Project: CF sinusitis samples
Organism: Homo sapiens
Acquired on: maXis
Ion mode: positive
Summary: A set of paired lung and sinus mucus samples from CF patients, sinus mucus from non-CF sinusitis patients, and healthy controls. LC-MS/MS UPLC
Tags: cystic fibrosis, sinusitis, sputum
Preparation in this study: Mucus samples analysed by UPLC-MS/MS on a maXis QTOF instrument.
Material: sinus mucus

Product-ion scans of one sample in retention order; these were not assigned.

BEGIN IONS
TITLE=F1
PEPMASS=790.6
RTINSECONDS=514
106.1 10
121.0 13
164.0 14
165.1 14
184.1 100
185.1 13
227.0 12
228.0 14
339.3 12
352.3 14
362.9 12
372.2 16
381.3 15
407.9 11
455.3 13
468.9 12
522.6 10
526.8 13
548.8 12
605.5 22
606.6 34
608.7 12
621.5 12
654.7 13
667.8 12
671.1 13
788.6 10
790.5 12
END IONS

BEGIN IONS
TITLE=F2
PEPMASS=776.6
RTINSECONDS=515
111.1 15
119.1 18
164.0 18
184.1 100
213.2 13
226.9 16
251.1 13
385.3 43
386.3 14
392.3 16
396.8 13
414.9 15
418.3 14
437.9 13
438.9 16
522.6 14
528.9 15
548.8 13
620.8 13
630.8 20
641.8 13
664.9 18
709.4 18
728.4 14
731.5 16
774.5 15
774.5 23
776.6 17
END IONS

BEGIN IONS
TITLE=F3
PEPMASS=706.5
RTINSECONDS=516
52.8 8
65.2 13
125.0 7
184.1 100
185.1 12
213.1 8
226.9 8
248.4 10
263.9 12
311.1 8
339.3 9
349.1 8
351.3 7
352.1 8
362.9 8
381.3 12
412.8 9
476.8 8
500.2 9
523.5 8
549.8 13
563.6 8
605.0 7
614.8 8
646.8 9
659.9 12
670.4 9
704.4 12
END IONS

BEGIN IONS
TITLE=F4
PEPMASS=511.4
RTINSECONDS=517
129.0 22
130.0 20
171.1 25
174.9 33
175.1 30
201.0 33
220.9 28
288.9 24
305.1 26
321.1 21
321.1 33
323.0 27
345.2 31
359.8 20
381.1 24
381.3 27
391.2 24
407.8 25
427.2 31
428.8 21
428.9 34
445.4 27
449.3 38
478.3 31
491.9 24
508.6 25
511.4 100
511.6 35
END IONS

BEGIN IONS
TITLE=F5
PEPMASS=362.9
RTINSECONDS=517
131.0 24
141.0 32
159.0 100
162.9 31
173.0 33
227.0 51
232.1 24
243.2 19
255.5 31
262.0 31
267.3 36
269.1 24
282.9 22
291.2 33
297.2 18
300.9 40
313.2 27
314.2 22
318.9 26
335.2 28
342.3 28
360.3 22
361.1 21
361.2 47
361.3 29
362.9 17
363.2 30
363.3 63
END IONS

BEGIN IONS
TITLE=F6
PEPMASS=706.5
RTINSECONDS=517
135.0 8
137.1 9
183.2 7
184.1 100
185.1 9
187.6 9
196.7 8
201.0 11
227.0 8
258.9 10
288.9 9
300.9 7
327.1 8
362.9 7
370.9 8
372.9 8
389.3 7
417.3 7
430.9 7
434.9 7
496.3 7
529.8 8
543.8 8
579.7 10
607.8 10
617.2 9
633.3 7
638.2 10
END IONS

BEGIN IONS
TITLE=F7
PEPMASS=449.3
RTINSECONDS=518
133.0 43
135.0 33
159.0 31
165.0 12
203.0 43
205.5 17
211.0 40
221.1 40
226.9 31
238.1 44
242.9 40
249.1 50
282.9 41
312.9 41
316.9 38
329.2 30
338.2 46
338.9 26
356.9 33
359.2 44
381.3 100
388.9 26
390.8 30
391.2 21
395.3 34
417.2 21
447.3 40
447.4 39
END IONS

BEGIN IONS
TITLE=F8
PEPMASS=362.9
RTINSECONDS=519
159.0 95
160.0 41
186.6 68
217.1 49
227.0 46
228.9 34
232.1 40
300.9 100
323.2 36
361.1 56
361.3 40
361.3 48
363.2 37
363.2 49
363.3 81
END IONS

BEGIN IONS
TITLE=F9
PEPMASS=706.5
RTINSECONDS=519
131.1 8
159.0 7
182.3 6
184.1 100
185.1 14
227.0 8
258.1 9
322.9 7
347.3 6
362.9 9
363.0 10
363.9 10
391.9 8
434.3 9
435.3 9
443.3 7
459.9 6
528.8 8
548.8 6
606.6 9
606.7 7
627.4 8
672.9 6
687.6 10
703.5 6
706.4 7
706.6 7
706.6 7
END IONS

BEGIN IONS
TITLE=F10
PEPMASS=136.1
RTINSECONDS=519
91.0 17
93.1 17
104.0 19
105.1 21
106.1 16
107.1 33
111.0 11
119.1 12
119.8 9
120.1 52
120.6 7
121.0 9
121.1 100
122.1 27
123.0 3
134.1 42
136.1 67
END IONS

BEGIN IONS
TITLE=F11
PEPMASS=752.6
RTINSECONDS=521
95.1 22
147.0 21
159.0 25
184.1 51
191.1 32
227.0 21
279.3 69
280.3 27
291.2 24
363.3 20
364.3 51
387.3 26
389.2 23
389.3 100
390.3 65
390.3 26
394.3 22
397.4 21
448.9 26
498.9 26
507.9 21
523.6 21
562.8 23
571.4 24
611.5 40
640.9 21
694.5 35
749.5 25
END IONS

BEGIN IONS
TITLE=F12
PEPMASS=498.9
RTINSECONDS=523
159.0 100
181.0 28
194.9 18
213.1 35
227.0 37
232.9 27
236.0 38
272.3 41
293.1 31
300.9 28
316.9 30
320.9 49
322.9 31
327.0 41
327.2 25
331.2 56
340.9 29
344.2 60
355.3 48
362.9 27
373.3 30
391.9 23
435.9 46
437.9 19
443.2 33
479.3 25
479.6 27
497.2 32
END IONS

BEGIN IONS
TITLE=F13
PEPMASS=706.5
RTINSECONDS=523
107.9 5
184.1 100
185.1 16
186.3 6
227.0 9
254.1 8
288.9 8
327.9 12
349.3 8
349.3 9
352.6 6
410.5 7
437.2 7
450.3 10
484.8 6
487.8 9
492.8 13
526.8 6
530.2 13
543.8 7
563.5 7
580.8 8
616.8 8
663.3 5
704.0 7
704.5 7
706.5 13
706.5 11
END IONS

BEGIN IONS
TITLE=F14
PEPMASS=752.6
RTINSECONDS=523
163.1 24
185.1 26
194.1 27
221.1 24
227.0 27
265.3 22
279.3 23
337.3 22
358.2 23
363.3 36
364.2 21
381.4 23
389.3 100
390.3 40
391.3 28
395.3 21
434.9 23
437.4 26
438.3 29
465.8 42
566.2 33
640.7 25
649.1 26
679.9 33
707.5 22
709.4 30
711.4 22
750.5 24
END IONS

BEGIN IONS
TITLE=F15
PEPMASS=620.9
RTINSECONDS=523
139.0 63
160.1 54
243.1 79
249.2 51
263.1 61
283.1 53
285.1 68
308.9 69
309.2 62
337.2 46
356.9 59
392.3 55
395.0 46
418.9 59
437.9 52
438.9 46
446.4 56
469.8 70
502.8 55
509.8 56
523.6 87
557.6 66
604.8 59
618.9 45
619.2 48
619.3 78
619.4 71
620.9 100
END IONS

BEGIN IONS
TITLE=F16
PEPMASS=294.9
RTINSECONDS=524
91.0 22
98.0 27
158.8 33
159.0 31
159.2 24
160.0 49
189.1 43
205.1 30
211.1 30
232.9 28
237.1 100
250.9 36
295.2 35
END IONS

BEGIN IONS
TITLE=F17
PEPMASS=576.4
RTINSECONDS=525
159.0 20
166.1 19
223.1 11
226.9 13
244.9 12
253.1 17
263.0 13
271.0 17
288.9 17
308.9 14
339.2 14
347.2 11
387.2 15
397.2 11
411.5 14
414.5 11
414.9 11
434.9 11
438.9 12
444.9 11
478.3 13
482.8 16
483.3 11
485.8 12
492.8 12
511.4 12
551.2 12
576.4 100
END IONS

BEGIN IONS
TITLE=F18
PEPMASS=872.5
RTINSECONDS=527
184.1 19
199.5 14
201.0 16
233.2 21
315.1 16
450.8 15
463.2 20
466.9 14
470.8 16
474.2 16
498.8 16
513.1 14
532.3 15
577.5 15
591.1 16
598.8 19
602.9 15
605.6 14
621.5 15
621.5 14
693.8 18
711.8 15
746.5 14
775.7 14
804.6 55
805.6 100
806.6 14
807.6 14
END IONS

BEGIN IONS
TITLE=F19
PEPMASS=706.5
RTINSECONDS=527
184.1 100
185.1 24
312.7 22
313.3 18
340.3 16
349.3 15
350.3 18
362.9 15
381.3 19
390.3 15
418.2 18
430.9 16
490.8 14
499.2 17
523.6 19
526.8 20
576.8 19
598.8 14
606.4 17
607.5 14
608.8 15
615.8 19
662.3 14
704.5 25
704.6 17
706.2 16
706.4 15
706.5 98
END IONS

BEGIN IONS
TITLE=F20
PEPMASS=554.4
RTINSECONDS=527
130.0 31
156.1 67
184.9 42
216.9 45
237.1 38
266.0 49
271.1 35
283.9 33
288.9 42
314.9 28
344.2 35
354.3 47
367.2 28
393.2 38
413.1 39
417.8 33
420.3 33
420.9 41
460.8 33
463.8 31
464.2 49
477.3 53
487.8 30
506.2 26
506.3 40
551.4 43
551.6 31
554.4 100
END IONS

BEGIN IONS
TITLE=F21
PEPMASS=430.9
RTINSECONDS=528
159.0 100
159.6 12
163.0 35
197.1 27
223.1 35
227.0 15
229.1 45
266.9 19
275.1 20
300.9 31
312.3 24
322.9 28
327.2 17
350.8 25
373.2 24
429.3 26
429.3 33
END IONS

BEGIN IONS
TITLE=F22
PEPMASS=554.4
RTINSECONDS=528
130.0 55
159.0 100
185.1 55
216.9 57
226.9 72
278.9 41
343.2 45
360.6 45
360.8 80
370.9 68
382.3 54
395.5 74
418.9 46
420.9 46
423.8 60
438.9 60
446.4 54
461.3 48
463.3 43
466.8 44
474.8 43
477.1 56
478.3 45
488.2 54
551.2 59
551.4 51
554.4 89
554.8 57
END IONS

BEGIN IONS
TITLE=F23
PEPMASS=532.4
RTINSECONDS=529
135.0 37
166.1 31
177.0 19
207.1 30
242.9 21
245.0 35
260.9 28
262.9 18
288.9 20
298.9 24
307.2 24
309.9 31
329.2 31
330.9 48
348.9 21
350.9 26
426.8 19
450.3 28
450.8 22
470.7 34
486.9 28
517.7 39
519.1 32
529.4 27
529.4 28
530.4 18
530.6 19
532.4 100
END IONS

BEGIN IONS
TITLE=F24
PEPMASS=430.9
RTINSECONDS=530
61.9 4
109.1 26
159.0 100
193.0 36
211.1 35
226.9 29
278.9 34
300.9 31
301.9 33
311.3 33
312.3 34
320.2 35
322.9 22
339.8 29
344.8 39
346.2 18
346.8 15
348.2 12
353.7 32
372.4 22
374.4 22
382.3 29
413.1 27
429.3 46
431.2 29
431.2 31
END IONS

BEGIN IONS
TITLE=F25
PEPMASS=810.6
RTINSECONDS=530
121.0 8
123.0 8
125.0 8
184.1 100
185.1 11
208.0 15
208.0 9
227.0 8
254.1 9
307.3 7
308.3 10
323.1 9
432.3 8
478.9 9
523.6 8
560.8 7
594.3 8
603.5 7
621.5 8
628.5 8
628.7 9
628.8 11
648.8 7
710.7 7
749.5 8
808.6 20
808.7 8
810.6 24
END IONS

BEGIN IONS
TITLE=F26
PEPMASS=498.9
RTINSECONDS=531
92.0 27
104.1 20
121.1 21
123.0 28
135.0 30
159.0 100
227.0 62
290.9 5
295.0 22
300.9 25
302.8 18
322.9 17
323.2 25
368.9 21
437.2 23
456.3 16
497.3 23
END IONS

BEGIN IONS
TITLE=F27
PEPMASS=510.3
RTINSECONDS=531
133.1 15
184.0 14
240.9 19
249.1 17
260.9 13
271.0 10
285.3 18
309.0 14
312.9 8
330.9 14
355.3 12
368.9 16
371.2 14
391.2 17
421.8 17
424.8 16
434.9 11
443.2 8
467.8 11
474.8 12
476.3 19
481.3 13
505.9 13
508.6 13
510.2 13
510.3 28
510.6 100
510.6 13
END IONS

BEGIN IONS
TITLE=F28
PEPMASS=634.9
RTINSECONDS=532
159.0 29
227.0 20
276.9 21
278.2 24
284.3 23
292.9 23
294.9 21
313.2 19
329.2 74
330.2 20
331.2 17
337.2 27
344.9 30
349.2 25
362.9 100
430.9 26
432.9 32
436.9 18
466.9 27
498.9 23
501.2 16
593.2 18
598.4 22
615.6 16
633.2 35
633.3 21
635.1 19
635.2 38
END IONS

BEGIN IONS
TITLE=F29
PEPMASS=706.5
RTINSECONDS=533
140.1 7
150.5 11
164.1 12
177.1 9
184.1 100
185.1 7
186.1 8
198.0 8
226.9 7
266.0 12
295.2 9
317.2 7
325.2 8
329.2 8
343.2 10
391.0 10
401.8 9
415.9 9
419.8 11
423.8 9
424.3 13
498.8 9
504.3 7
658.6 9
686.6 7
704.5 7
704.6 11
704.7 9
END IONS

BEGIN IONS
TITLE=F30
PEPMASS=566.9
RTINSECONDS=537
111.0 15
130.0 14
141.1 15
159.0 35
175.1 9
226.3 12
227.0 100
227.0 17
230.9 11
237.1 16
282.1 15
293.2 19
328.2 13
344.9 15
365.2 13
390.8 13
391.9 12
398.9 17
435.8 12
458.8 12
463.2 18
485.8 11
505.4 13
506.2 12
507.3 11
529.4 10
543.5 11
565.3 15
END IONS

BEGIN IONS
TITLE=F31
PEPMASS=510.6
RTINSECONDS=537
135.0 26
139.1 22
156.0 23
184.1 26
197.1 15
220.9 22
231.2 20
237.1 26
238.9 32
279.2 25
283.3 19
286.3 22
312.9 18
341.2 17
372.2 22
372.9 19
393.9 24
398.8 17
402.8 18
405.3 16
458.8 22
493.6 19
508.4 23
508.6 20
510.3 24
510.4 23
510.6 100
510.9 19
END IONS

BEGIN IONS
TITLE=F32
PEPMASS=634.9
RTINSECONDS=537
159.0 11
201.0 17
222.9 19
227.0 100
235.1 13
249.2 14
282.3 12
295.0 13
300.9 10
322.9 14
329.2 14
332.9 10
334.9 13
361.9 10
368.9 8
376.8 11
390.9 13
404.8 9
409.4 16
458.9 10
477.3 13
515.2 10
546.8 19
575.3 21
630.7 14
631.4 12
633.2 14
633.4 11
END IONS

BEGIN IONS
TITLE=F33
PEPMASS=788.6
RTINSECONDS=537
95.1 7
147.0 8
164.1 9
184.1 100
185.1 13
186.1 9
194.1 7
226.9 7
294.9 8
339.3 8
381.0 8
425.1 7
425.1 9
450.0 8
451.9 7
522.6 7
523.6 7
524.4 8
543.5 7
599.8 7
605.6 18
605.6 7
607.8 9
616.2 7
648.5 8
680.7 9
730.5 10
788.6 24
END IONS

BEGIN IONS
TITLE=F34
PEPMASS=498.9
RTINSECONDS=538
91.0 21
144.1 18
146.0 12
159.0 100
159.0 18
161.0 7
162.1 18
174.5 7
194.5 29
227.0 53
272.2 2
322.9 34
322.9 16
323.2 11
367.9 8
374.2 26
390.9 18
424.0 13
429.3 19
457.3 16
498.6 18
498.8 28
END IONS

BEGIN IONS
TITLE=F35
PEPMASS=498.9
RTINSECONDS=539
123.0 21
126.2 3
159.0 100
223.1 19
227.0 70
228.0 17
228.9 24
246.9 35
270.1 18
291.9 11
292.9 26
300.9 23
323.9 17
370.9 21
374.4 7
384.8 26
426.8 21
463.3 12
467.3 21
496.6 22
497.3 36
498.8 29
END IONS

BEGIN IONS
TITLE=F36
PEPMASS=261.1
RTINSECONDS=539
175.1 98
226.7 13
255.0 100
END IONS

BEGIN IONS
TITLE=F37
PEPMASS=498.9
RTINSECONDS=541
91.0 18
159.0 100
160.1 16
161.8 15
221.1 12
227.0 57
230.9 18
237.1 25
288.9 18
300.9 24
311.2 19
314.3 17
322.9 13
323.9 12
333.7 21
344.9 13
359.3 18
361.9 20
362.9 20
397.3 15
404.8 21
414.9 26
454.0 15
478.5 15
484.8 15
496.3 31
497.3 14
498.6 12
END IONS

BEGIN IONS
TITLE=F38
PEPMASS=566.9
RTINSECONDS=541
159.0 14
162.1 13
226.3 17
227.0 100
229.4 6
237.7 5
251.1 11
263.1 19
265.2 10
266.9 14
322.9 26
358.9 13
362.9 10
363.9 18
377.1 13
390.9 11
403.8 12
411.9 10
436.0 4
458.8 12
473.2 15
482.8 5
486.8 11
496.3 11
500.3 7
565.4 15
END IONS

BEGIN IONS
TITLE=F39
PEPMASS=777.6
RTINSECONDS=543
121.1 26
184.1 100
201.0 31
226.9 42
243.9 32
272.0 23
297.2 30
330.9 31
350.3 29
379.8 26
389.3 24
413.3 29
414.3 28
420.9 27
522.5 23
523.6 27
529.9 25
530.3 23
531.8 31
570.8 25
594.8 29
596.8 23
611.5 25
637.6 27
731.5 28
769.6 27
774.6 46
774.6 25
END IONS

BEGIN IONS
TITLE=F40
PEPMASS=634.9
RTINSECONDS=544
159.0 43
160.6 6
186.0 14
203.0 9
205.0 11
227.0 100
228.0 16
249.2 12
249.2 11
277.2 10
308.9 7
390.8 8
392.9 7
403.2 18
413.3 25
415.1 16
418.7 11
427.3 9
434.9 9
453.1 16
502.8 13
508.7 7
526.9 9
612.8 8
618.7 8
631.5 13
633.1 10
635.2 11
END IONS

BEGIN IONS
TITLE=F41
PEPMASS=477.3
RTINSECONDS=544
125.0 22
144.1 41
161.0 32
237.7 5
244.0 43
248.2 42
260.0 35
261.1 46
266.1 11
268.1 30
310.9 37
338.8 35
343.1 20
371.2 44
391.2 42
396.4 31
402.9 33
409.3 17
410.4 45
412.2 41
420.8 28
434.8 41
446.2 38
447.3 32
448.2 36
475.3 45
475.3 100
END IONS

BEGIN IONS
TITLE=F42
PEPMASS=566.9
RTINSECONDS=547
91.0 9
159.0 82
191.1 14
227.0 100
227.6 8
228.0 17
239.1 18
278.9 15
289.1 18
294.9 18
299.2 16
323.2 14
336.9 12
348.0 13
362.9 10
367.1 18
390.9 12
414.3 8
421.2 16
442.9 9
452.4 16
480.8 17
519.4 9
532.9 15
551.8 15
556.8 8
564.4 12
564.4 10
END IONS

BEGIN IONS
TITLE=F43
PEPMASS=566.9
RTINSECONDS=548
140.1 8
141.0 12
155.2 12
159.0 62
222.4 11
227.0 100
227.0 5
228.1 9
229.3 9
229.9 4
230.2 12
240.9 16
247.9 14
299.9 10
305.1 11
322.9 8
390.8 12
391.2 5
501.8 5
517.4 9
530.8 13
562.4 12
562.8 5
565.4 8
END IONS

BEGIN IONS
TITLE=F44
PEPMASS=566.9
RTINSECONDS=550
159.0 100
209.1 16
226.1 20
226.6 17
227.0 97
228.0 24
229.0 26
230.9 23
233.1 32
237.1 21
239.1 19
239.1 16
249.2 25
267.3 24
269.1 18
283.3 22
297.1 21
300.9 20
315.9 19
320.9 23
325.1 18
381.3 18
389.2 25
390.9 19
403.2 25
475.9 23
563.9 31
565.3 17
END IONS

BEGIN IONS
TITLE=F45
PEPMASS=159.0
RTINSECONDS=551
64.6 4
115.1 24
117.1 26
119.1 27
144.1 38
145.1 17
146.1 100
END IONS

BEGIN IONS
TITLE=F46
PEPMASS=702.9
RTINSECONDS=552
99.0 13
123.1 9
125.0 12
133.0 10
159.0 11
184.1 100
211.0 10
227.0 73
229.0 9
294.9 9
302.2 10
332.3 10
339.3 9
362.9 19
363.3 12
365.1 13
366.3 9
367.2 11
383.9 9
430.9 17
438.3 9
456.9 10
505.9 8
565.1 10
666.5 9
670.6 8
682.9 9
700.9 9
END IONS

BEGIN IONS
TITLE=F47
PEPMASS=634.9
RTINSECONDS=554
139.1 16
150.1 12
159.0 46
169.1 19
183.1 10
216.9 21
218.9 10
227.0 100
227.9 10
277.0 22
295.9 16
299.9 14
330.9 17
350.9 14
360.3 11
367.0 11
390.9 18
394.2 11
430.9 15
434.9 10
438.4 14
438.5 11
575.2 11
575.4 12
581.3 17
588.8 12
612.9 15
631.4 13
END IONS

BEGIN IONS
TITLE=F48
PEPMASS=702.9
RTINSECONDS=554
108.1 16
110.0 13
148.9 13
184.1 100
185.1 14
227.0 65
228.0 22
265.3 13
294.9 11
339.3 10
360.3 19
362.9 23
365.3 11
387.8 11
407.3 12
430.9 14
431.9 16
454.2 11
457.3 10
460.8 11
472.8 12
521.7 11
522.8 10
523.6 13
533.3 14
585.6 10
659.3 11
665.1 10
END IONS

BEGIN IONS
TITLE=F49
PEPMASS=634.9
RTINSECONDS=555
159.0 21
175.9 10
227.0 100
228.0 16
229.0 9
229.7 7
269.3 7
281.2 8
294.9 9
301.1 8
304.1 7
319.2 11
326.9 10
334.2 9
362.9 7
438.5 19
438.8 10
454.8 8
506.3 9
520.3 10
536.3 9
569.3 8
576.3 9
582.3 16
604.8 7
615.6 10
628.7 9
632.4 11
END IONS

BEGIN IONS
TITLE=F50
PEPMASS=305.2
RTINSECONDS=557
92.1 29
150.1 25
212.2 32
213.2 29
290.2 37
305.2 100
305.2 23
END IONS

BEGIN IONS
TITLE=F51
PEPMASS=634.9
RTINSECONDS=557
91.0 20
135.0 16
159.0 28
200.9 16
201.0 22
216.1 15
227.0 100
228.0 14
277.2 18
292.0 14
294.9 14
295.1 13
296.0 21
340.9 16
362.9 36
363.0 15
366.9 14
383.1 16
460.8 17
463.4 15
465.2 15
472.9 13
498.8 16
511.8 16
542.3 16
569.0 14
580.8 13
605.9 14
END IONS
